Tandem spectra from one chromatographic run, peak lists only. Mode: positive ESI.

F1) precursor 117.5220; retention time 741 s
strong (>30%): 76.038 112.954

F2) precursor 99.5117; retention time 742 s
strong (>30%): 88.006 97.008

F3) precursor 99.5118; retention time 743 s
strong (>30%): 97.008
medium (5-30%): 88.003

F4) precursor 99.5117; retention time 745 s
strong (>30%): 97.009
medium (5-30%): 79.000 81.915 90.997 98.004
weak (<5%): 88.003

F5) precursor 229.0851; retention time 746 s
strong (>30%): 175.035 229.082
medium (5-30%): 141.002 142.939 147.042 173.098 184.889 187.036 187.102 187.117

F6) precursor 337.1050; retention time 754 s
strong (>30%): 337.107
medium (5-30%): 82.933 148.936 161.092 200.861 218.956 268.265 272.857 298.890 299.154

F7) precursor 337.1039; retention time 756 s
strong (>30%): 337.106
medium (5-30%): 80.947 135.113 162.909 201.118 226.139 264.831 309.061 315.215 327.236

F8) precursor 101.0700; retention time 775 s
strong (>30%): 101.070
weak (<5%): 89.504

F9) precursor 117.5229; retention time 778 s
strong (>30%): 76.931 94.943 104.017 112.954 115.961

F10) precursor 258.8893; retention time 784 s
strong (>30%): 90.975
medium (5-30%): 93.066 117.960 130.064 162.104 205.043 216.112 216.892 240.279 257.134

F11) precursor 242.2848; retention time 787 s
strong (>30%): 90.976 242.281
medium (5-30%): 107.963 143.967 175.005 184.204 189.054 207.902 216.123 231.897

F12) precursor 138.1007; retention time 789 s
strong (>30%): 138.102
medium (5-30%): 110.073 114.955 116.966 121.090

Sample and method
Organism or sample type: Citrus sinensis
Mass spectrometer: maXis 4G
Study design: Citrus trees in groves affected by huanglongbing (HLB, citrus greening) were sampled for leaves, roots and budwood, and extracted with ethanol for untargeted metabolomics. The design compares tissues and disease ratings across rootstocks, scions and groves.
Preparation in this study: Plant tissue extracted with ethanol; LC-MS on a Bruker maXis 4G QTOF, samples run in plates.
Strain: Hamlin
Material: Budwood
Hlb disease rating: 5
Health: Sick
Genotype: rootstock: Swingle
Study: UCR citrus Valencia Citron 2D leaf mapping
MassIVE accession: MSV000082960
